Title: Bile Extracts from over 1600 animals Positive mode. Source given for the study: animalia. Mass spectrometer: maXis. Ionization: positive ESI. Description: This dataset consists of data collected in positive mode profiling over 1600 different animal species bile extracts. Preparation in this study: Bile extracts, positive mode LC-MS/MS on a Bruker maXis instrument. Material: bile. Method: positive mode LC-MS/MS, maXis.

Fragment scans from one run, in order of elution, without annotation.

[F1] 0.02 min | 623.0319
393.969 / 20
413.977 / 15
415.970 / 13
455.988 / 19
475.995 / 22
477.986 / 35
540.006 / 100
541.008 / 14
558.019 / 33
623.032 / 92

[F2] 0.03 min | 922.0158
643.951 / 4
674.937 / 4
922.008 / 100

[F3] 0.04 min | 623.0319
393.969 / 24
413.975 / 14
415.971 / 15
455.987 / 22
475.993 / 22
477.989 / 37
540.006 / 100
541.009 / 13
558.016 / 33
623.032 / 94

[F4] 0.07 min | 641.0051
318.984 / 22
333.197 / 19
408.835 / 21
602.029 / 100
637.983 / 23

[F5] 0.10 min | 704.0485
402.964 / 6
582.000 / 5
602.029 / 7
644.012 / 100
645.018 / 13

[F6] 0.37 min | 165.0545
95.049 / 19
96.050 / 3
103.053 / 72
104.055 / 6
107.049 / 5
118.068 / 3
119.048 / 13
120.080 / 100
121.083 / 5
123.044 / 6

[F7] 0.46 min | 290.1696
101.072 / 22
103.055 / 12
118.084 / 26
120.081 / 100
143.117 / 26
145.093 / 58
157.133 / 22
166.089 / 13
173.128 / 11
189.121 / 16

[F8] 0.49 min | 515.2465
141.103 / 80
169.095 / 80
185.089 / 25
187.070 / 25
187.108 / 42
201.125 / 23
204.099 / 47
213.087 / 24
215.103 / 34
301.150 / 100

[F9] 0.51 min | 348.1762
120.080 / 51
130.048 / 43
131.079 / 34
136.077 / 31
141.105 / 36
148.061 / 60
159.076 / 25
173.130 / 100
183.116 / 29
201.122 / 69

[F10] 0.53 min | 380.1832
120.061 / 14
120.080 / 15
124.109 / 23
130.031 / 17
166.052 / 46
169.135 / 100
187.104 / 14
187.145 / 33
197.125 / 17
233.131 / 66

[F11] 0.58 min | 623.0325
351.962 / 13
393.969 / 27
413.979 / 14
415.971 / 18
455.988 / 24
475.992 / 25
477.988 / 44
540.008 / 100
558.016 / 38
623.033 / 90

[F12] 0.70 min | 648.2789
131.083 / 24
148.060 / 20
159.076 / 76
183.112 / 24
187.073 / 18
201.128 / 29
205.081 / 30
225.123 / 19
262.098 / 35
288.119 / 100

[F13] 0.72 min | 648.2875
102.053 / 18
148.054 / 22
159.072 / 46
201.083 / 24
205.082 / 41
262.105 / 25
288.120 / 100
289.115 / 16
361.167 / 24
387.176 / 15

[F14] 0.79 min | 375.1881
130.053 / 30
136.073 / 30
141.103 / 20
147.076 / 23
159.111 / 16
166.050 / 42
185.167 / 25
187.107 / 15
201.125 / 100
265.118 / 14

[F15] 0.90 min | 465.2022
102.056 / 13
120.080 / 21
146.058 / 100
158.060 / 31
166.050 / 16
201.126 / 43
219.077 / 17
229.155 / 20
237.089 / 53
265.128 / 14

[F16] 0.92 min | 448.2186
120.078 / 40
127.084 / 21
147.076 / 41
155.084 / 30
185.166 / 22
187.071 / 25
201.123 / 34
227.099 / 23
244.127 / 100
301.146 / 25

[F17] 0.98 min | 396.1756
120.080 / 8
124.109 / 10
136.046 / 7
136.076 / 7
204.081 / 6
204.107 / 26
249.128 / 100
250.128 / 10
251.127 / 6
277.120 / 5

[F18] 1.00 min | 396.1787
120.078 / 16
124.113 / 20
136.076 / 14
164.039 / 5
204.102 / 28
249.067 / 9
249.127 / 100
250.122 / 9
251.120 / 8
277.121 / 5

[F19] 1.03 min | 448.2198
120.080 / 18
127.083 / 20
147.075 / 56
155.080 / 34
159.080 / 29
173.093 / 18
201.124 / 17
244.128 / 100
245.132 / 16
301.150 / 25

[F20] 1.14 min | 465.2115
120.085 / 16
146.060 / 100
157.096 / 16
158.059 / 16
166.052 / 62
180.096 / 19
201.120 / 48
219.080 / 15
219.118 / 16
229.154 / 19

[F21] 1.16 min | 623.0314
331.955 / 13
393.968 / 24
413.977 / 17
415.970 / 16
455.988 / 21
475.994 / 23
477.988 / 42
540.006 / 100
558.017 / 36
623.033 / 86

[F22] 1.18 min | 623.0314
331.950 / 14
393.971 / 25
413.976 / 20
415.972 / 15
455.989 / 22
475.995 / 27
477.989 / 38
540.007 / 100
558.018 / 37
623.033 / 97

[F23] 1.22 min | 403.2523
129.100 / 8
143.124 / 10
157.131 / 10
171.148 / 100
183.116 / 10
187.105 / 8
199.143 / 55
201.126 / 11
205.098 / 7
205.119 / 14

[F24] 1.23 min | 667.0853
136.075 / 8
191.109 / 33
201.102 / 8
213.153 / 9
219.135 / 9
257.076 / 7
316.123 / 23
621.922 / 10
622.029 / 100
623.022 / 14

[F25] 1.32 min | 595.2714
115.086 / 30
136.077 / 33
198.123 / 36
223.109 / 58
226.121 / 78
227.127 / 20
230.103 / 36
231.101 / 35
248.122 / 35
345.177 / 100

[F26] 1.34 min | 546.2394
185.091 / 14
187.069 / 12
197.130 / 15
201.123 / 57
230.114 / 13
231.096 / 100
232.103 / 12
244.130 / 10
316.150 / 11
318.127 / 12

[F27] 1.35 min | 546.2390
144.084 / 17
157.099 / 17
185.088 / 17
189.086 / 17
201.122 / 100
217.089 / 23
229.120 / 29
231.099 / 99
318.136 / 21
319.131 / 18

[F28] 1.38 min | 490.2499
147.074 / 27
156.104 / 19
159.117 / 21
185.160 / 24
187.109 / 17
201.125 / 100
202.124 / 17
207.095 / 15
229.118 / 32
244.091 / 18

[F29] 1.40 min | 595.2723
115.084 / 19
198.122 / 30
223.109 / 34
226.117 / 100
230.113 / 31
231.098 / 26
248.123 / 18
327.164 / 14
345.174 / 74
346.178 / 18

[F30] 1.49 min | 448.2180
120.082 / 34
127.087 / 20
130.048 / 17
147.076 / 44
155.083 / 25
227.101 / 23
244.130 / 100
245.127 / 13
284.124 / 8
301.152 / 18

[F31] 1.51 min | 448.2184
120.080 / 30
127.088 / 19
130.047 / 15
147.076 / 43
155.083 / 20
169.090 / 10
215.142 / 8
227.103 / 15
244.129 / 100
301.150 / 17

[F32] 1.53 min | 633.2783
157.061 / 12
175.072 / 10
187.073 / 8
201.128 / 12
203.062 / 22
231.097 / 100
232.100 / 8
316.150 / 22
318.129 / 20
403.177 / 11

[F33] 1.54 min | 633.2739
201.117 / 13
203.068 / 14
212.101 / 11
231.098 / 100
232.099 / 18
298.138 / 8
300.113 / 8
316.154 / 18
318.128 / 12
403.188 / 8

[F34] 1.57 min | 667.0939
114.030 / 6
201.124 / 8
245.085 / 6
269.133 / 6
289.083 / 7
366.065 / 8
477.992 / 6
540.006 / 10
622.030 / 100
623.031 / 24

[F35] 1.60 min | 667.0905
187.069 / 9
244.156 / 6
247.082 / 6
368.110 / 6
415.961 / 6
478.004 / 9
540.010 / 10
621.903 / 12
622.035 / 100
623.037 / 26

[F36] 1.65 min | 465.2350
155.115 / 14
159.111 / 28
166.051 / 100
167.054 / 18
173.128 / 15
180.095 / 23
183.116 / 28
201.124 / 49
202.129 / 15
265.123 / 45

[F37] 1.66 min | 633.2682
173.130 / 11
175.079 / 13
185.087 / 11
187.104 / 11
201.119 / 9
231.094 / 100
232.097 / 24
316.148 / 11
318.129 / 9
403.183 / 9

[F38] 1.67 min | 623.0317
393.972 / 25
413.976 / 14
415.969 / 14
455.987 / 24
475.992 / 22
477.989 / 42
540.006 / 100
541.010 / 13
558.018 / 37
623.031 / 95

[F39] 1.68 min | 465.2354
120.082 / 11
159.117 / 11
166.051 / 100
173.132 / 13
180.104 / 21
183.106 / 12
201.125 / 39
217.079 / 12
219.111 / 13
265.124 / 23

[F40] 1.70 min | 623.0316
331.953 / 11
393.972 / 25
413.976 / 15
415.972 / 12
455.989 / 21
475.995 / 20
477.988 / 43
540.008 / 100
558.017 / 38
623.032 / 86

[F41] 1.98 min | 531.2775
159.080 / 45
171.115 / 61
215.141 / 25
216.094 / 23
244.094 / 46
245.073 / 27
263.090 / 36
286.138 / 100
329.181 / 28
343.156 / 23

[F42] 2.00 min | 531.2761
143.117 / 24
159.079 / 21
171.109 / 40
187.071 / 16
216.096 / 20
244.092 / 43
263.088 / 41
286.138 / 100
287.144 / 19
329.177 / 28

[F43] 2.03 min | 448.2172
120.079 / 16
127.086 / 27
130.052 / 18
147.076 / 55
155.082 / 24
177.084 / 15
226.111 / 14
227.104 / 15
244.129 / 100
301.147 / 23

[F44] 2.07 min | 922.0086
299.106 / 5
428.249 / 5
474.285 / 5
479.030 / 4
480.182 / 5
551.070 / 4
663.136 / 4
680.210 / 4
750.107 / 5
922.009 / 100

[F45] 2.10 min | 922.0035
144.124 / 73
217.117 / 68
298.196 / 65
299.099 / 100
302.194 / 85
415.205 / 66
448.235 / 83
468.140 / 85
470.191 / 91
489.172 / 71

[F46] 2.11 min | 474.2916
143.116 / 90
144.122 / 9
171.113 / 100
171.149 / 64
172.115 / 10
187.100 / 20
199.136 / 26
215.142 / 18
225.162 / 13
270.183 / 17

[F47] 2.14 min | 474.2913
143.116 / 76
171.113 / 100
171.150 / 49
172.117 / 13
178.085 / 11
187.107 / 14
199.144 / 51
205.129 / 15
217.107 / 11
270.173 / 32

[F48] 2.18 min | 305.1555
95.050 / 4
100.078 / 4
114.060 / 4
120.081 / 11
137.034 / 5
197.093 / 4
205.124 / 5
239.062 / 4
241.075 / 4
305.157 / 100

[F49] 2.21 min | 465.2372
136.075 / 8
149.027 / 14
159.110 / 17
166.055 / 100
167.055 / 16
173.128 / 12
183.109 / 10
187.109 / 8
201.124 / 38
265.119 / 29

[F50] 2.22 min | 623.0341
331.953 / 17
393.968 / 21
415.971 / 15
455.986 / 21
475.996 / 24
477.990 / 43
540.005 / 100
541.009 / 16
558.015 / 31
623.031 / 100

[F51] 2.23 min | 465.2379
120.078 / 10
136.075 / 10
159.113 / 23
166.054 / 100
173.131 / 13
183.108 / 15
201.124 / 50
265.123 / 37
282.173 / 11
288.158 / 15

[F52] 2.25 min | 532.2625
143.114 / 42
148.062 / 36
171.114 / 91
175.109 / 32
187.108 / 61
216.099 / 34
244.093 / 46
245.081 / 44
263.087 / 100
286.139 / 84

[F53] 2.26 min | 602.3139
157.133 / 43
185.128 / 32
201.090 / 33
214.117 / 31
216.102 / 26
244.093 / 100
258.107 / 25
280.128 / 24
315.135 / 33
315.165 / 28

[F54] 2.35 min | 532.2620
148.059 / 22
157.097 / 22
171.112 / 55
185.057 / 26
187.108 / 31
215.103 / 27
217.081 / 21
245.078 / 20
263.087 / 100
272.126 / 29

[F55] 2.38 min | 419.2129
112.032 / 17
155.119 / 17
159.072 / 27
173.127 / 49
177.084 / 100
187.073 / 17
197.127 / 15
201.082 / 15
201.121 / 41
225.122 / 69

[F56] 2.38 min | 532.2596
129.099 / 18
143.114 / 21
148.059 / 17
171.113 / 43
187.108 / 25
215.136 / 22
217.084 / 17
245.076 / 31
263.088 / 100
272.124 / 19

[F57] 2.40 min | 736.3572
173.127 / 36
191.084 / 34
201.125 / 57
219.082 / 100
276.101 / 37
348.155 / 77
389.186 / 42
419.199 / 36
476.211 / 32
536.236 / 28

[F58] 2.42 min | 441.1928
114.066 / 11
136.075 / 27
237.122 / 23
283.120 / 19
340.141 / 14
352.144 / 24
370.156 / 100
371.169 / 13
423.191 / 13
441.190 / 57

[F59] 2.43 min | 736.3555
173.130 / 47
191.083 / 27
201.123 / 58
219.078 / 100
276.102 / 45
348.156 / 70
361.196 / 24
389.186 / 24
476.216 / 31
536.239 / 30

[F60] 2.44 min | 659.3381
159.075 / 34
171.115 / 42
228.135 / 35
244.092 / 100
286.137 / 61
299.172 / 38
315.163 / 35
343.164 / 41
357.171 / 51
372.152 / 46

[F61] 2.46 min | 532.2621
148.064 / 31
157.097 / 19
171.113 / 79
187.110 / 22
203.067 / 22
215.102 / 24
215.140 / 28
245.077 / 25
263.090 / 100
272.123 / 23

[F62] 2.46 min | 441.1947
237.120 / 20
265.115 / 12
283.122 / 24
322.142 / 8
340.137 / 12
352.148 / 17
370.158 / 100
371.158 / 12
423.183 / 12
441.194 / 62

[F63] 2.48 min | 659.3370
175.108 / 42
187.071 / 47
244.094 / 100
286.140 / 63
301.112 / 39
315.168 / 39
343.161 / 43
357.177 / 41
372.152 / 41
485.236 / 42

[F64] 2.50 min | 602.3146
157.101 / 34
157.131 / 63
185.128 / 52
187.074 / 45
201.088 / 57
214.120 / 38
215.140 / 38
244.091 / 100
258.106 / 35
315.126 / 78

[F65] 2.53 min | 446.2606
143.117 / 43
157.099 / 47
169.076 / 100
171.112 / 39
177.087 / 56
187.143 / 48
215.141 / 59
244.129 / 75
272.157 / 36
329.182 / 38

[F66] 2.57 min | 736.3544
173.127 / 33
191.085 / 31
201.122 / 42
219.079 / 100
276.101 / 46
348.157 / 77
389.184 / 38
419.194 / 19
476.214 / 35
536.238 / 36

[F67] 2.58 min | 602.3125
157.132 / 61
185.136 / 29
187.071 / 59
187.109 / 25
201.091 / 30
201.123 / 27
244.093 / 100
258.110 / 38
287.133 / 26
315.130 / 84

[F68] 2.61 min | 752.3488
173.128 / 70
201.123 / 76
230.112 / 30
261.142 / 30
263.106 / 23
292.097 / 100
364.159 / 64
405.177 / 27
474.199 / 30
492.213 / 35

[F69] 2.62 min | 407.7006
120.081 / 31
130.050 / 18
147.075 / 29
155.083 / 13
187.072 / 21
187.107 / 100
215.103 / 16
233.163 / 27
244.129 / 44
301.150 / 19

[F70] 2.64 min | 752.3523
171.114 / 26
173.128 / 55
201.121 / 87
230.116 / 36
235.073 / 83
292.094 / 100
364.151 / 78
365.152 / 29
377.189 / 29
492.212 / 40

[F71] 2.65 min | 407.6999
120.080 / 34
130.050 / 24
147.077 / 39
155.082 / 20
187.072 / 18
187.108 / 100
215.104 / 19
233.163 / 32
244.128 / 45
301.151 / 20

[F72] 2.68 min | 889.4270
159.077 / 28
244.093 / 32
288.119 / 100
315.129 / 41
387.185 / 28
630.272 / 34
701.305 / 70
702.314 / 28
814.393 / 36
889.430 / 46

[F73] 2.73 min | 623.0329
393.970 / 27
413.976 / 16
415.972 / 15
455.985 / 24
475.995 / 26
477.988 / 44
540.005 / 100
541.008 / 13
558.018 / 38
623.033 / 94

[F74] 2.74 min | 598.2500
120.079 / 8
136.073 / 19
155.081 / 23
191.065 / 5
237.090 / 7
283.144 / 9
288.117 / 100
289.122 / 12
311.142 / 4
334.140 / 8

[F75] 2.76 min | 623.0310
393.970 / 21
413.979 / 15
415.974 / 14
455.987 / 21
475.993 / 22
477.987 / 34
540.007 / 100
541.012 / 14
558.017 / 32
623.034 / 86

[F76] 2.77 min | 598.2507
120.079 / 12
136.076 / 24
155.083 / 25
191.070 / 7
237.086 / 19
272.134 / 7
283.145 / 24
288.119 / 100
289.119 / 17
334.130 / 22

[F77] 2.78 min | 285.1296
110.060 / 6
114.060 / 10
117.068 / 6
152.054 / 9
158.057 / 15
185.069 / 8
186.087 / 8
187.098 / 8
283.164 / 7
285.131 / 100

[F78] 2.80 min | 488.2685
110.072 / 15
143.116 / 28
157.132 / 19
166.055 / 22
183.111 / 17
187.107 / 19
189.125 / 24
201.124 / 100
215.142 / 19
229.118 / 64

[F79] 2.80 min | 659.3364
187.111 / 41
215.105 / 49
229.119 / 45
230.115 / 100
244.094 / 66
286.140 / 52
315.167 / 44
343.160 / 38
372.142 / 36
429.172 / 36

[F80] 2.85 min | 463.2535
116.070 / 39
120.080 / 100
199.107 / 24
217.119 / 58
219.148 / 98
227.104 / 26
247.144 / 39
249.120 / 26
346.177 / 26
390.091 / 31

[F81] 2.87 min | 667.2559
135.115 / 2
163.111 / 14
164.111 / 2
191.106 / 100
192.109 / 11
298.109 / 3
316.119 / 51
317.123 / 7
318.121 / 3
622.033 / 3

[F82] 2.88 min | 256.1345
110.071 / 100
140.044 / 13
166.055 / 17
176.081 / 18
183.073 / 13
213.098 / 81
214.096 / 13
221.104 / 56
236.138 / 21
249.097 / 26

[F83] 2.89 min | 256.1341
110.071 / 100
156.079 / 13
176.083 / 12
194.121 / 11
195.089 / 15
200.102 / 11
213.098 / 75
220.118 / 12
221.102 / 38
236.139 / 19

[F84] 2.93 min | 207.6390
110.070 / 20
120.083 / 60
121.088 / 20
129.102 / 58
130.057 / 20
130.083 / 41
141.101 / 36
147.113 / 100
156.073 / 32
169.089 / 23

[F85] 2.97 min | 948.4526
344.146 / 68
427.180 / 29
429.232 / 18
445.192 / 30
492.227 / 65
493.235 / 18
540.265 / 18
558.275 / 22
843.411 / 19
948.454 / 100

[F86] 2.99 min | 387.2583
110.072 / 16
118.084 / 10
143.117 / 100
156.075 / 11
171.113 / 19
185.164 / 20
187.110 / 10
195.087 / 11
201.118 / 11
217.158 / 11

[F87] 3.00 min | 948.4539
344.134 / 46
359.194 / 26
427.186 / 23
429.231 / 28
445.189 / 31
492.231 / 97
540.266 / 31
558.266 / 36
673.314 / 21
948.460 / 100

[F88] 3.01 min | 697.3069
173.093 / 29
187.144 / 100
201.087 / 49
215.138 / 63
244.102 / 13
244.131 / 16
286.174 / 28
316.125 / 13
415.216 / 19
483.178 / 12

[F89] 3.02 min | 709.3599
136.074 / 12
146.058 / 14
185.166 / 17
201.124 / 10
213.158 / 24
237.088 / 51
316.129 / 13
334.137 / 100
335.140 / 20
497.202 / 10

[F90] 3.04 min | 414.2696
129.104 / 17
147.113 / 40
187.104 / 13
226.156 / 19
229.154 / 17
244.164 / 100
245.166 / 19
315.200 / 14
390.090 / 14
414.272 / 15

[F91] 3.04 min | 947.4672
344.144 / 100
387.186 / 30
427.183 / 45
429.229 / 33
445.193 / 40
492.233 / 56
540.266 / 36
558.276 / 54
730.333 / 49
947.467 / 58

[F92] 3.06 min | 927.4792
244.128 / 100
286.140 / 16
301.149 / 74
401.166 / 26
414.234 / 50
514.249 / 60
515.254 / 15
627.335 / 40
684.357 / 24
927.481 / 73

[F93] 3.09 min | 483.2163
110.068 / 40
136.073 / 28
156.077 / 100
169.133 / 26
187.107 / 24
189.084 / 38
201.123 / 24
217.082 / 35
244.162 / 27
269.157 / 44

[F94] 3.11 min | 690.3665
201.122 / 85
219.134 / 17
226.117 / 18
229.118 / 100
240.133 / 17
244.129 / 15
328.184 / 24
385.206 / 14
454.228 / 19
472.238 / 15

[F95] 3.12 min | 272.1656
110.073 / 33
129.104 / 50
130.086 / 37
147.113 / 42
156.081 / 45
156.101 / 40
175.119 / 72
201.124 / 95
244.165 / 100
272.166 / 44

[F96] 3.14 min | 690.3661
201.122 / 100
202.123 / 14
226.115 / 16
229.116 / 94
240.133 / 17
244.130 / 20
328.192 / 22
355.155 / 13
385.209 / 13
454.229 / 18

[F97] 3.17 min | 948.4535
344.144 / 49
427.182 / 27
445.192 / 27
492.229 / 63
540.267 / 27
558.276 / 31
673.299 / 20
730.329 / 21
843.411 / 17
948.450 / 100

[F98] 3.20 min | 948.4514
344.144 / 75
387.185 / 18
427.184 / 32
429.231 / 19
445.188 / 36
492.229 / 65
493.231 / 18
558.279 / 28
730.329 / 20
948.458 / 100

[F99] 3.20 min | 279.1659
110.071 / 100
129.102 / 18
156.075 / 14
166.063 / 17
187.109 / 31
189.088 / 16
209.102 / 16
227.112 / 64
234.127 / 16
251.149 / 16

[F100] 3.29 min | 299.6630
110.071 / 68
120.080 / 17
129.100 / 39
143.118 / 15
156.077 / 100
175.121 / 17
189.083 / 14
269.160 / 22
270.182 / 14
272.169 / 21
